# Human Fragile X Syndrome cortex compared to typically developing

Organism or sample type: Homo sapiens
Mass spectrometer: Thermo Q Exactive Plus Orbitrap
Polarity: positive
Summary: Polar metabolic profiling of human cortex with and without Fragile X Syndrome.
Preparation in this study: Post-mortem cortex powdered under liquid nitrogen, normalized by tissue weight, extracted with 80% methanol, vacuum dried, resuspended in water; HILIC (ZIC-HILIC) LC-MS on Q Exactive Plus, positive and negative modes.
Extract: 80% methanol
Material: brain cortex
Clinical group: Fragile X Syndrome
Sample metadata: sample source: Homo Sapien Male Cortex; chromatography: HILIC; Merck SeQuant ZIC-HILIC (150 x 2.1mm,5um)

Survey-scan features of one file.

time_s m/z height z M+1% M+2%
844 297.242 5.3e4 - - -
844 172.097 4.4e4 - - -
846 177.958 4.6e4 - - -
847 305.218 1.4e5 - - -
847 138.091 3.0e4 - - -
849 714.725 7.5e4 - - -
850 118.091 3.9e4 - - -
850 180.138 3.8e4 - - -
850 182.009 3.5e4 - - -
852 288.196 5.4e4 - - -
852 153.091 3.6e4 - - -
852 202.107 3.5e4 - - -
852 186.114 3.3e4 - - -
852 167.107 3.0e4 - - -
853 769.332 3.8e4 - - -
854 650.821 4.6e4 - - -
854 144.066 3.0e4 - - -
856 137.025 4.0e4 - - -
857 159.075 3.8e4 - - -
857 139.018 3.0e4 - - -
859 144.102 3.9e4 - - -
860 691.105 5.4e4 - - -
860 126.055 4.1e4 - - -
862 198.185 3.8e4 - - -
862 133.086 3.6e4 - - -
863 705.222 5.7e4 - - -
865 169.086 4.9e4 - - -
865 161.132 3.5e4 - - -
865 155.107 3.4e4 - - -
865 212.212 3.0e4 - - -
866 92.058 4.3e4 - - -
866 365.207 4.1e4 - - -
868 118.091 4.2e4 - - -
868 181.031 3.6e4 - - -
869 169.097 3.8e4 - - -
871 223.096 3.6e4 - - -
872 271.227 4.1e4 - - -
872 536.165 4.0e4 - - -
872 196.126 2.8e4 - - -
873 99.092 3.6e4 - - -
873 140.004 2.8e4 - - -
875 670.864 9.8e4 - - -
875 705.054 4.4e4 - - -
875 325.143 4.0e4 - - -
875 118.069 3.8e4 - - -
875 136.950 3.2e4 - - -
876 111.117 4.9e4 - - -
876 107.086 3.9e4 - - -
876 192.138 3.3e4 - - -
878 124.044 3.6e4 - - -
878 140.107 3.4e4 - - -
878 164.067 3.4e4 - - -
878 125.020 3.0e4 - - -
879 123.117 3.8e4 - - -
879 98.072 3.7e4 - - -
879 420.332 3.0e4 - - -
881 115.063 4.7e4 - - -
881 180.102 4.2e4 - - -
882 212.105 4.3e4 - - -
884 714.641 4.3e4 - - -
884 202.107 3.6e4 - - -
885 389.345 4.0e4 - - -
885 168.138 3.5e4 - - -
887 186.185 3.7e4 - - -
888 122.071 4.9e4 - - -
888 120.024 4.1e4 - - -
890 153.091 3.5e4 - - -
890 160.116 3.0e4 - - -
890 249.185 3.0e4 - - -
891 223.096 4.0e4 - - -
892 212.105 4.5e4 - - -
892 85.051 3.5e4 - - -
894 139.075 4.9e4 - - -
894 149.096 3.3e4 - - -
895 144.102 3.8e4 - - -
895 125.020 3.1e4 - - -
897 275.208 1.8e5 - - -
897 651.639 9.4e4 - - -
897 158.118 3.6e4 - - -
897 365.207 3.1e4 - - -
898 129.048 5.4e4 - - -
898 144.066 3.9e4 - - -
898 180.067 3.9e4 - - -
898 101.071 3.9e4 - - -
898 136.076 3.3e4 - - -
898 174.149 3.0e4 - - -
900 319.234 4.9e4 - - -
900 183.102 4.1e4 - - -
901 251.070 4.1e4 - - -
901 168.069 3.9e4 - - -
901 202.107 2.9e4 - - -
903 210.113 3.5e4 - - -
903 123.117 3.2e4 - - -
903 89.108 2.7e4 - - -
904 215.154 6.1e5 - - -
904 159.075 7.6e4 - - -
904 186.114 7.3e4 - - -
904 213.139 6.0e4 - - -
904 138.091 4.0e4 - - -
904 129.070 3.0e4 - - -
